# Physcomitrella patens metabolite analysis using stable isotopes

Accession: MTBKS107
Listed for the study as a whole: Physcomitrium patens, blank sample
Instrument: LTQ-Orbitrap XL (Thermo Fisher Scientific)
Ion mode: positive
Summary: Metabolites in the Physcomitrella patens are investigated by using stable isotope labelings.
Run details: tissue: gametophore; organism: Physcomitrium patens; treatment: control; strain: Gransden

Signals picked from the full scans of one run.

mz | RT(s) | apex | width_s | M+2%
737.496 | 2644 | 1.6e4 | 204 | -
522.356 | 2647 | 8.3e4 | 19 | -
884.500 | 2647 | 6.0e4 | 14 | -
354.319 | 2647 | 5.0e4 | 409 | -
867.474 | 2647 | 4.7e4 | 11 | -
200.201 | 2647 | 2.7e4 | 14 | -
849.463 | 2647 | 2.5e4 | 11 | -
703.405 | 2647 | 1.4e4 | 14 | -
852.560 | 2655 | 2.3e4 | 471 | -
840.568 | 2655 | 2.1e4 | 17 | -
695.465 | 2661 | 2.7e4 | 535 | -
842.511 | 2666 | 4.3e4 | 14 | -
825.484 | 2666 | 3.5e4 | 14 | -
796.542 | 2666 | 2.6e4 | 14 | -
849.463 | 2666 | 2.3e4 | 14 | -
884.500 | 2669 | 5.9e4 | 14 | 13
867.474 | 2669 | 3.1e4 | 14 | -
506.325 | 2672 | 1.6e4 | 11 | -
610.372 | 2674 | 8.0e4 | 17 | 5
345.282 | 2677 | 4.8e4 | 601 | -
752.516 | 2677 | 3.6e4 | 11 | 23
391.263 | 2686 | 1.6e4 | 14 | -
267.172 | 2686 | 1.5e4 | 14 | -
102.091 | 2688 | 1.1e5 | 106 | -
708.490 | 2688 | 4.4e4 | 11 | -
327.078 | 2691 | 3.2e4 | 14 | -
568.457 | 2697 | 7.8e4 | 14 | -
664.463 | 2700 | 4.0e4 | 14 | -
658.416 | 2700 | 3.9e4 | 17 | 6
623.379 | 2700 | 1.7e4 | 14 | -
605.368 | 2700 | 1.3e4 | 17 | -
522.355 | 2702 | 3.2e4 | 28 | -
297.242 | 2705 | 2.2e4 | 782 | -
620.437 | 2711 | 3.1e4 | 14 | -
279.126 | 2716 | 7.5e4 | 312 | -
912.531 | 2716 | 3.2e4 | 14 | -
715.442 | 2716 | 1.8e4 | 11 | -
553.389 | 2716 | 1.7e4 | 11 | -
576.410 | 2725 | 2.8e4 | 14 | -
462.327 | 2725 | 1.4e4 | 95 | -
296.258 | 2728 | 9.9e4 | 31 | -
341.316 | 2728 | 2.6e4 | 25 | -
833.517 | 2728 | 2.3e4 | 303 | -
327.300 | 2730 | 3.9e4 | 28 | -
644.591 | 2730 | 1.6e4 | 287 | -
839.478 | 2730 | 1.4e4 | 17 | -
874.515 | 2733 | 2.6e4 | 19 | 10
532.384 | 2736 | 2.2e4 | 14 | -
850.544 | 2736 | 1.8e4 | 279 | -
888.531 | 2739 | 1.4e5 | 11 | 13
691.441 | 2739 | 7.1e4 | 11 | 13
529.389 | 2739 | 5.8e4 | 11 | -
853.494 | 2739 | 3.6e4 | 14 | 18
912.531 | 2739 | 3.6e4 | 11 | 18
893.486 | 2739 | 1.8e4 | 14 | -
871.505 | 2739 | 1.7e4 | 11 | -
715.442 | 2739 | 1.5e4 | 11 | -
553.389 | 2739 | 1.4e4 | 11 | -
316.285 | 2741 | 5.2e4 | 17 | -
729.421 | 2744 | 4.2e4 | 14 | -
488.358 | 2750 | 1.4e4 | 17 | -
235.169 | 2756 | 2.0e4 | 17 | -
329.287 | 2758 | 3.9e4 | 547 | -
643.588 | 2758 | 3.6e4 | 299 | -
745.416 | 2758 | 2.8e4 | 14 | -
461.384 | 2758 | 1.7e4 | 364 | -
296.259 | 2761 | 2.9e4 | 14 | -
893.490 | 2764 | 1.6e4 | 14 | -
705.421 | 2767 | 4.1e4 | 14 | -
729.421 | 2773 | 4.8e4 | 14 | -
764.458 | 2773 | 4.3e4 | 14 | -
327.232 | 2778 | 1.5e4 | 17 | -
658.416 | 2781 | 4.2e4 | 14 | 8
910.516 | 2781 | 3.7e4 | 14 | 14
721.415 | 2781 | 2.4e4 | 11 | -
745.415 | 2784 | 2.0e4 | 14 | -
886.516 | 2787 | 1.0e5 | 11 | 11
869.489 | 2787 | 5.3e4 | 11 | 14
780.453 | 2787 | 3.6e4 | 14 | -
851.478 | 2787 | 2.2e4 | 14 | -
707.436 | 2787 | 1.9e4 | 11 | -
891.471 | 2787 | 1.4e4 | 14 | -
656.400 | 2790 | 2.2e4 | 45 | -
341.094 | 2792 | 1.5e4 | 14 | -
666.604 | 2795 | 2.2e4 | 271 | -
297.082 | 2801 | 4.8e4 | 19 | 12
102.091 | 2803 | 7.5e4 | 79 | -
328.275 | 2803 | 3.9e4 | 602 | -
851.478 | 2806 | 1.6e4 | 13 | -
722.460 | 2811 | 3.5e4 | 19 | 17
536.264 | 2811 | 2.4e4 | 16 | -
522.249 | 2811 | 1.9e4 | 16 | -
660.432 | 2838 | 6.2e4 | 16 | 9
665.387 | 2838 | 1.8e4 | 16 | -
766.531 | 2838 | 1.7e4 | 16 | -
984.647 | 2841 | 1.6e4 | 27 | 17
372.347 | 2841 | 1.5e4 | 13 | -
501.357 | 2846 | 1.7e4 | 14 | -
698.447 | 2849 | 3.7e4 | 14 | -
663.410 | 2849 | 2.7e4 | 14 | -
722.505 | 2854 | 1.8e4 | 22 | -
548.371 | 2857 | 1.4e4 | 30 | -
678.479 | 2865 | 2.4e4 | 23 | -
826.516 | 2868 | 9.9e4 | 17 | 10
791.479 | 2868 | 3.3e4 | 17 | 13
831.472 | 2868 | 1.9e4 | 17 | 10
279.159 | 2871 | 4.4e4 | 26 | -
149.023 | 2871 | 1.5e4 | 14 | -
634.453 | 2874 | 2.6e4 | 23 | -
748.463 | 2877 | 2.4e4 | 29 | -
713.426 | 2877 | 1.4e4 | 29 | -
298.274 | 2883 | 1.3e5 | 14 | -
329.316 | 2883 | 7.1e4 | 14 | -
280.264 | 2883 | 6.8e4 | 14 | -
320.256 | 2883 | 2.8e4 | 14 | -
343.332 | 2886 | 2.6e4 | 14 | -
686.439 | 2888 | 4.3e4 | 17 | 9
272.259 | 2888 | 1.6e4 | 23 | -
590.427 | 2891 | 2.8e4 | 26 | -
696.432 | 2894 | 2.6e4 | 18 | -
826.517 | 2903 | 2.8e4 | 20 | -
546.401 | 2903 | 1.8e4 | 23 | -
527.374 | 2909 | 1.3e5 | 12 | 6
729.419 | 2909 | 9.0e4 | 15 | 6
594.377 | 2909 | 5.8e4 | 50 | 7
738.479 | 2909 | 1.8e4 | 12 | -
745.393 | 2909 | 1.8e4 | 15 | -
707.437 | 2909 | 1.7e4 | 15 | -
502.374 | 2918 | 1.6e4 | 24 | -
746.448 | 2921 | 1.8e4 | 24 | -
698.448 | 2924 | 1.6e4 | 15 | -
660.432 | 2927 | 6.0e4 | 18 | 6
284.295 | 2939 | 2.0e4 | 33 | -
705.421 | 2954 | 9.0e4 | 15 | 9
727.403 | 2954 | 4.7e4 | 15 | 8
543.368 | 2954 | 1.7e4 | 15 | -
608.401 | 2957 | 1.4e4 | 21 | -
403.233 | 2972 | 1.5e4 | 15 | -
556.442 | 2972 | 1.3e4 | 18 | -
816.656 | 2975 | 2.2e4 | 92 | -
409.274 | 2984 | 3.9e4 | 15 | -
796.476 | 2984 | 3.6e4 | 17 | 13
1121.642 | 2984 | 2.6e4 | 121 | 25
712.491 | 2984 | 2.1e4 | 457 | -
512.416 | 2984 | 1.6e4 | 35 | -
1105.668 | 2984 | 1.4e4 | 74 | -
709.481 | 2984 | 1.4e4 | 392 | -
520.270 | 2992 | 1.1e5 | 15 | 5
506.254 | 2992 | 9.8e4 | 12 | -
489.228 | 2992 | 7.5e4 | 12 | -
534.285 | 2992 | 3.8e4 | 15 | -
755.435 | 3004 | 9.4e4 | 29 | 10
733.453 | 3004 | 3.5e4 | 26 | 11
771.409 | 3004 | 2.8e4 | 29 | -
764.495 | 3004 | 2.3e4 | 29 | -
741.196 | 3007 | 6.9e4 | 47 | 36
790.249 | 3010 | 1.2e5 | 53 | 42
804.264 | 3010 | 2.0e4 | 53 | 37
712.464 | 3010 | 1.5e4 | 27 | -
700.464 | 3013 | 2.0e4 | 15 | -
797.162 | 3016 | 2.1e4 | 47 | -
223.064 | 3016 | 1.7e4 | 23 | -
297.083 | 3016 | 1.4e4 | 26 | -
463.131 | 3019 | 6.1e4 | 18 | 16
445.121 | 3019 | 2.6e4 | 29 | 17
480.158 | 3019 | 2.5e4 | 18 | 15
780.228 | 3022 | 3.0e4 | 44 | -
691.442 | 3027 | 1.1e5 | 15 | 7
529.389 | 3027 | 8.6e4 | 15 | -
740.495 | 3027 | 1.7e4 | 12 | -
709.453 | 3027 | 1.7e4 | 15 | -
747.409 | 3027 | 1.6e4 | 15 | -
753.419 | 3039 | 8.2e4 | 30 | 10
569.384 | 3039 | 5.2e4 | 18 | 6
769.393 | 3039 | 2.3e4 | 30 | -
762.480 | 3039 | 2.1e4 | 35 | -
752.495 | 3042 | 1.9e4 | 15 | -
713.427 | 3045 | 2.1e4 | 30 | 10
424.364 | 3051 | 1.5e4 | 18 | -
866.548 | 3054 | 1.6e4 | 18 | -
700.464 | 3060 | 2.2e4 | 15 | -
658.511 | 3063 | 3.5e4 | 51 | -
344.316 | 3063 | 3.4e4 | 15 | -
707.438 | 3066 | 1.1e5 | 12 | 7
729.419 | 3066 | 4.2e4 | 15 | -
738.480 | 3066 | 2.5e4 | 15 | 10
545.385 | 3066 | 2.1e4 | 12 | -
391.285 | 3081 | 6.5e4 | 27 | -
336.327 | 3081 | 4.2e4 | 24 | -
1017.624 | 3081 | 2.1e4 | 83 | -
702.537 | 3081 | 2.0e4 | 21 | -
752.496 | 3084 | 2.6e4 | 15 | -
750.480 | 3087 | 4.1e4 | 24 | -
796.522 | 3087 | 1.8e4 | 18 | -
584.474 | 3096 | 1.5e4 | 62 | -
280.264 | 3099 | 3.6e4 | 15 | -
1018.126 | 3099 | 2.7e4 | 86 | -
531.387 | 3099 | 1.5e4 | 44 | -
540.448 | 3099 | 1.5e4 | 56 | -
890.234 | 3102 | 1.5e4 | 156 | -
614.484 | 3105 | 3.7e4 | 29 | -
619.440 | 3105 | 1.6e4 | 20 | -
876.802 | 3108 | 8.4e4 | 136 | -
833.296 | 3108 | 1.7e4 | 107 | -
1018.628 | 3108 | 1.6e4 | 103 | -
666.604 | 3111 | 2.9e4 | 109 | 9
643.588 | 3111 | 2.9e4 | 121 | 9
889.234 | 3113 | 2.0e4 | 236 | -
780.526 | 3116 | 5.0e4 | 14 | 11
570.458 | 3116 | 4.9e4 | 47 | -
438.379 | 3116 | 3.3e4 | 53 | -
832.296 | 3116 | 3.1e4 | 101 | -
750.479 | 3116 | 2.6e4 | 15 | -
767.157 | 3116 | 1.7e4 | 15 | -
415.043 | 3116 | 1.7e4 | 17 | -
1072.309 | 3116 | 1.5e4 | 166 | -
353.121 | 3116 | 1.4e4 | 17 | -
336.326 | 3119 | 1.2e5 | 18 | -
998.290 | 3119 | 1.1e5 | 188 | 73
1221.347 | 3119 | 5.9e4 | 188 | 65
866.461 | 3119 | 5.4e4 | 188 | 23
575.413 | 3119 | 2.3e4 | 23 | -
1073.309 | 3119 | 1.7e4 | 88 | -
1295.366 | 3119 | 1.4e4 | 97 | -
1148.327 | 3119 | 1.4e4 | 53 | -
878.809 | 3119 | 1.4e4 | 139 | -
796.521 | 3122 | 1.6e4 | 21 | -
628.195 | 3125 | 4.6e4 | 50 | 22
526.432 | 3128 | 4.5e4 | 50 | -
394.353 | 3128 | 1.7e4 | 53 | -
482.406 | 3140 | 4.3e4 | 52 | -
487.361 | 3140 | 2.3e4 | 47 | -
496.421 | 3140 | 1.9e4 | 49 | -
371.102 | 3143 | 8.3e4 | 29 | 14
730.246 | 3143 | 2.4e4 | 20 | 33
297.083 | 3143 | 1.8e4 | 23 | -
429.089 | 3143 | 1.4e4 | 23 | 22
667.177 | 3146 | 8.4e4 | 20 | 33
445.121 | 3146 | 5.5e4 | 23 | 19
723.144 | 3146 | 4.1e4 | 23 | 37
435.395 | 3146 | 3.1e4 | 17 | -
685.188 | 3146 | 2.7e4 | 20 | 34
223.064 | 3146 | 1.8e4 | 26 | -
815.215 | 3148 | 1.5e4 | 35 | 53
443.335 | 3154 | 2.6e4 | 21 | -
878.283 | 3160 | 2.3e4 | 32 | 50
408.369 | 3160 | 1.5e4 | 23 | -
871.181 | 3163 | 1.3e4 | 32 | -
1220.346 | 3169 | 5.1e4 | 188 | -
1117.677 | 3169 | 2.9e4 | 30 | -
562.316 | 3169 | 2.9e4 | 12 | -
953.302 | 3169 | 2.5e4 | 114 | -
1002.286 | 3169 | 1.6e4 | 203 | -
664.464 | 3169 | 1.5e4 | 15 | -
607.256 | 3181 | 2.1e4 | 12 | -
352.321 | 3184 | 5.1e4 | 21 | -
383.363 | 3184 | 1.4e4 | 18 | -
702.479 | 3187 | 3.6e4 | 15 | -
707.434 | 3187 | 2.3e4 | 15 | -
374.303 | 3187 | 1.5e4 | 21 | -
554.177 | 3196 | 8.9e4 | 18 | 22
568.192 | 3196 | 1.7e4 | 15 | -
633.455 | 3202 | 1.3e4 | 18 | -
518.340 | 3205 | 5.6e4 | 39 | 6
532.355 | 3205 | 2.4e4 | 39 | -
945.199 | 3205 | 2.4e4 | 109 | -
628.500 | 3205 | 2.1e4 | 21 | -
728.495 | 3205 | 1.5e4 | 15 | -
1012.305 | 3208 | 9.2e4 | 103 | -
700.463 | 3208 | 6.0e4 | 15 | -
1234.362 | 3208 | 4.3e4 | 109 | 109
880.477 | 3208 | 4.0e4 | 109 | 37
1015.303 | 3208 | 4.0e4 | 100 | -
705.419 | 3208 | 3.6e4 | 15 | -
952.302 | 3208 | 3.3e4 | 112 | -
504.324 | 3208 | 2.5e4 | 39 | 8
954.300 | 3208 | 1.8e4 | 114 | 25
916.833 | 3208 | 1.7e4 | 100 | -
714.479 | 3208 | 1.4e4 | 15 | -
584.473 | 3211 | 2.1e4 | 58 | -
683.437 | 3211 | 1.5e4 | 15 | -
540.447 | 3226 | 2.1e4 | 46 | -
545.403 | 3229 | 1.5e4 | 46 | -
501.376 | 3232 | 1.7e4 | 37 | -
496.421 | 3236 | 2.0e4 | 37 | -
1016.301 | 3239 | 1.7e4 | 103 | -
947.197 | 3239 | 1.6e4 | 103 | -
600.416 | 3242 | 1.1e5 | 15 | 5
574.432 | 3242 | 1.9e4 | 18 | -
617.420 | 3242 | 1.6e4 | 21 | -
615.404 | 3242 | 1.6e4 | 28 | -
599.410 | 3245 | 9.6e4 | 25 | -
1013.305 | 3248 | 9.1e4 | 103 | -
452.395 | 3248 | 1.8e4 | 28 | -
457.350 | 3251 | 1.6e4 | 28 | -
589.429 | 3251 | 1.4e4 | 61 | -
408.368 | 3251 | 1.3e4 | 21 | -
540.456 | 3269 | 2.0e4 | 24 | -
1223.363 | 3272 | 2.3e4 | 135 | -
1002.300 | 3272 | 1.7e4 | 135 | -
850.264 | 3272 | 1.5e4 | 138 | -
501.385 | 3272 | 1.4e4 | 28 | -
496.429 | 3275 | 2.0e4 | 28 | -
996.642 | 3279 | 1.7e4 | 18 | 12
931.554 | 3282 | 1.1e5 | 18 | 14
940.614 | 3282 | 5.1e4 | 18 | 15
947.528 | 3282 | 2.9e4 | 18 | 14
585.461 | 3282 | 2.5e4 | 15 | -
102.956 | 3282 | 2.3e4 | 18 | -
867.475 | 3282 | 1.9e4 | 126 | -
1235.381 | 3285 | 4.9e4 | 149 | -
1238.377 | 3285 | 1.9e4 | 147 | -
452.402 | 3285 | 1.5e4 | 40 | -
609.281 | 3288 | 2.8e4 | 18 | -
776.244 | 3294 | 2.0e4 | 116 | 39
902.831 | 3312 | 9.8e4 | 147 | 18
998.304 | 3312 | 9.0e4 | 135 | 69
1237.378 | 3312 | 3.6e4 | 149 | -
876.815 | 3312 | 3.4e4 | 138 | 19
1220.364 | 3312 | 3.3e4 | 135 | 109
866.474 | 3312 | 3.3e4 | 126 | -
1105.686 | 3312 | 1.7e4 | 43 | -
882.487 | 3312 | 1.4e4 | 147 | -
1224.362 | 3312 | 1.4e4 | 120 | -
282.284 | 3321 | 1.2e5 | 18 | -
943.294 | 3346 | 3.4e4 | 80 | -
102.698 | 3349 | 3.5e4 | 80 | -
954.312 | 3349 | 3.2e4 | 89 | -
102.809 | 3349 | 2.9e4 | 77 | -
102.920 | 3349 | 2.5e4 | 74 | -
889.245 | 3349 | 2.1e4 | 77 | 51
518.412 | 3355 | 2.9e4 | 18 | -
523.368 | 3355 | 2.0e4 | 18 | -
593.284 | 3364 | 1.1e5 | 15 | 6
952.314 | 3364 | 5.7e4 | 92 | -
947.210 | 3364 | 3.7e4 | 92 | -
832.307 | 3364 | 3.1e4 | 129 | 38
955.312 | 3364 | 2.0e4 | 89 | -
952.611 | 3367 | 1.4e4 | 21 | -
942.295 | 3377 | 1.1e5 | 77 | -
628.202 | 3377 | 1.1e5 | 22 | 23
945.212 | 3377 | 6.1e4 | 98 | -
953.315 | 3377 | 4.6e4 | 80 | -
642.218 | 3377 | 4.5e4 | 22 | 21
104.256 | 3377 | 3.5e4 | 95 | -
104.367 | 3377 | 3.1e4 | 95 | -
371.106 | 3377 | 2.9e4 | 61 | 16
104.478 | 3377 | 2.7e4 | 80 | -
846.323 | 3377 | 2.3e4 | 144 | -
948.210 | 3377 | 2.1e4 | 98 | -
864.279 | 3377 | 1.8e4 | 54 | -
445.126 | 3377 | 1.6e4 | 71 | -
702.224 | 3389 | 1.9e4 | 141 | -
1012.320 | 3395 | 1.3e5 | 149 | 74
694.506 | 3395 | 1.0e5 | 33 | 11
1234.380 | 3395 | 4.8e4 | 149 | -
880.490 | 3395 | 4.7e4 | 149 | -
708.522 | 3395 | 3.3e4 | 36 | 10
965.309 | 3395 | 2.4e4 | 46 | 62
680.490 | 3395 | 2.4e4 | 40 | 12
750.533 | 3395 | 2.0e4 | 33 | -
763.528 | 3395 | 1.9e4 | 34 | -
1086.340 | 3395 | 1.4e4 | 147 | -
1309.401 | 3395 | 1.4e4 | 149 | 58
916.846 | 3398 | 1.6e4 | 80 | 20
978.631 | 3404 | 3.7e4 | 15 | -
983.586 | 3404 | 3.3e4 | 12 | -
557.104 | 3404 | 1.6e4 | 20 | -
1019.235 | 3407 | 2.5e4 | 18 | -
354.342 | 3407 | 1.6e4 | 14 | -
764.549 | 3411 | 3.8e4 | 30 | -
790.260 | 3411 | 2.5e4 | 26 | -
885.382 | 3411 | 2.3e4 | 10 | -
716.240 | 3411 | 2.3e4 | 32 | -
663.464 | 3411 | 1.6e4 | 34 | -
736.555 | 3411 | 1.5e4 | 8 | -
110.022 | 3412 | 1.3e5 | 7 | -
102.093 | 3412 | 8.2e4 | 10 | -
833.531 | 3412 | 5.7e4 | 7 | -
470.295 | 3412 | 3.7e4 | 7 | -
836.551 | 3412 | 3.1e4 | 7 | -
550.190 | 3412 | 2.2e4 | 10 | -
573.497 | 3412 | 2.1e4 | 7 | -
837.564 | 3412 | 2.0e4 | 9 | -
130.161 | 3412 | 1.9e4 | 10 | -
